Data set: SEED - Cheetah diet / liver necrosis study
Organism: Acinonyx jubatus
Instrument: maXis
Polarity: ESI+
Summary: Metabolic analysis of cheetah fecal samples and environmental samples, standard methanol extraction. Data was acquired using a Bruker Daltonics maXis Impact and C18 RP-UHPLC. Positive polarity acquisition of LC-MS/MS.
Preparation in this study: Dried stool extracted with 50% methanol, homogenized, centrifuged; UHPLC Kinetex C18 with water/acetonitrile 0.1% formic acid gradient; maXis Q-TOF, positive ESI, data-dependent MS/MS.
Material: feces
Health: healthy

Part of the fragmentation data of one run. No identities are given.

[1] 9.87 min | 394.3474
MZ,Rel. Int.
134.098,12
322.251,5
323.262,6
394.349,100

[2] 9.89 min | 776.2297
MZ,Rel. Int.
149.047,8
167.056,7
223.064,36
225.044,8
281.051,16
285.010,22
299.062,38
300.059,9
301.060,7
341.017,17
355.071,100
356.071,34
357.071,18
359.029,29
360.031,11
371.103,36
372.100,13
373.094,6
429.092,19
430.091,7
445.116,9
503.106,6

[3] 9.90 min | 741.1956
MZ,Rel. Int.
73.046,13
147.064,20
149.045,27
150.045,9
167.055,21
221.085,16
225.044,24
239.095,21
281.052,48
282.055,12
285.011,11
299.062,100
300.062,34
301.063,15
341.020,19
344.978,24
355.068,19
359.028,54
360.030,14
415.038,30
416.040,12
429.090,13

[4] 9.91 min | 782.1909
MZ,Rel. Int.
223.064,12
224.065,5
225.062,5
281.053,7
283.052,5
286.010,7
299.060,7
300.065,8
301.059,8
355.072,13
356.071,13
357.069,24
358.071,13
359.028,7
361.029,7
372.097,4
373.097,6
430.090,8
431.087,7
432.086,6
447.114,4
782.188,100

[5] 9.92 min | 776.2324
MZ,Rel. Int.
73.046,8
149.046,12
223.064,32
224.063,7
225.045,11
266.999,8
281.051,16
285.011,23
297.083,10
299.063,43
300.062,9
341.020,15
355.070,100
356.071,33
357.068,16
359.029,39
360.029,8
371.102,30
372.102,13
429.088,25
430.089,10
445.119,8

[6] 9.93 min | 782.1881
MZ,Rel. Int.
223.063,9
224.066,5
281.049,5
283.050,4
286.011,5
287.009,6
299.062,9
300.063,6
301.059,6
342.020,5
355.071,13
356.069,17
357.069,21
358.070,13
359.026,6
359.069,5
360.033,7
361.030,6
372.103,5
373.100,6
431.090,9
782.189,100

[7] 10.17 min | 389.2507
MZ,Rel. Int.
149.025,4
225.043,6
226.044,5
387.235,22
389.250,100

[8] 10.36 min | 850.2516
MZ,Rel. Int.
149.045,6
223.064,19
225.045,5
267.001,5
281.051,11
285.010,14
297.082,10
299.063,28
300.064,6
341.017,10
355.070,100
356.071,28
357.068,16
358.070,5
359.030,24
360.028,7
371.102,33
372.103,12
373.097,8
429.089,21
430.090,12
445.122,9

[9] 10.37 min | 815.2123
MZ,Rel. Int.
73.045,9
149.044,20
167.055,14
221.084,19
225.044,23
239.096,36
240.092,8
267.001,13
281.050,30
282.053,9
285.010,17
299.061,56
300.062,8
341.019,11
355.071,100
356.070,36
357.068,24
359.029,28
360.034,8
415.038,20
416.039,9
429.088,8

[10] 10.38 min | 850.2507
MZ,Rel. Int.
149.045,6
167.056,5
223.064,21
266.998,6
281.052,16
285.010,12
297.080,8
299.063,27
300.063,7
341.017,12
355.070,100
356.071,28
357.068,17
359.029,25
360.030,10
371.102,34
372.102,11
373.091,9
429.090,26
430.090,10
431.088,6
445.121,11

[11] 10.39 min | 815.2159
MZ,Rel. Int.
140.069,9
147.065,8
149.046,21
167.057,15
221.085,30
225.043,14
239.094,32
240.094,9
266.999,11
281.052,29
282.051,9
285.011,29
299.062,52
300.064,15
341.020,11
355.069,100
356.071,31
357.070,17
359.032,24
373.081,8
415.037,19
416.041,9

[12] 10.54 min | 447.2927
MZ,Rel. Int.
147.061,5
149.041,5
225.041,7
445.279,23
447.292,100

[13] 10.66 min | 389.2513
MZ,Rel. Int.
118.086,4
149.024,5
223.064,10
225.044,10
226.045,4
299.060,5
387.234,23
387.276,7
389.252,100

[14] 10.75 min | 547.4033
MZ,Rel. Int.
193.015,73
305.139,100
306.134,20
323.147,20
494.001,11
545.402,19

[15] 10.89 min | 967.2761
MZ,Rel. Int.
223.065,19
225.042,11
239.095,9
281.053,13
285.013,15
295.111,7
299.062,27
341.019,11
355.070,100
356.068,31
357.067,16
359.031,42
360.029,17
361.027,16
371.100,30
372.106,12
373.104,7
429.090,73
430.088,24
431.081,7
445.107,8
503.114,7

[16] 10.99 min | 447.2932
MZ,Rel. Int.
149.047,7
207.035,5
445.277,25
447.295,100

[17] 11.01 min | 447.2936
MZ,Rel. Int.
140.068,6
149.047,5
315.951,5
445.278,23
447.292,100

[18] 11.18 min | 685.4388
MZ,Rel. Int.
140.069,2
685.437,100

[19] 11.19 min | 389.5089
MZ,Rel. Int.
115.964,18
140.068,14
223.061,13
225.047,17
387.236,100

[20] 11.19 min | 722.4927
MZ,Rel. Int.
439.205,18
440.212,5
495.268,100
496.271,37
497.277,8
551.330,99
552.330,38
553.334,10
607.392,95
608.399,34
609.402,8
663.455,69
664.456,36
665.463,11
685.437,69
686.440,28

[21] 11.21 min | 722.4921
MZ,Rel. Int.
439.205,20
440.202,7
495.267,95
496.271,29
497.272,4
551.328,100
552.331,35
553.341,7
607.394,99
608.394,38
609.402,8
663.455,77
664.456,38
665.457,9
685.435,77
686.439,25

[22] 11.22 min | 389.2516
MZ,Rel. Int.
117.959,5
223.062,4
387.236,30
389.250,100

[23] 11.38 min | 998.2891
MZ,Rel. Int.
223.064,23
239.095,10
281.051,11
285.012,10
297.080,7
299.064,35
300.064,9
341.017,17
355.071,100
356.074,44
357.069,22
359.028,33
360.029,9
361.032,10
371.103,73
372.103,17
373.097,13
415.040,9
429.092,37
430.092,20
445.120,24
503.102,11

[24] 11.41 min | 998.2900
MZ,Rel. Int.
149.049,6
223.061,10
239.099,6
281.052,11
285.008,7
298.086,8
299.061,22
355.071,100
356.070,36
357.068,20
359.030,26
360.030,6
361.028,8
371.102,55
372.096,15
373.099,10
429.089,31
430.092,10
431.087,9
445.117,18
446.118,7
503.103,6

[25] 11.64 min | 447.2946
MZ,Rel. Int.
140.068,5
214.004,4
445.276,24
447.292,100

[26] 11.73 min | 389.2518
MZ,Rel. Int.
140.069,6
387.238,20
389.251,100

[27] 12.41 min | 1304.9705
MZ,Rel. Int.
622.034,3
681.957,4
683.955,20
685.951,7
701.959,100
702.966,19
703.959,47
704.970,7
705.996,3
711.961,26
712.959,4
713.954,9
1304.973,24
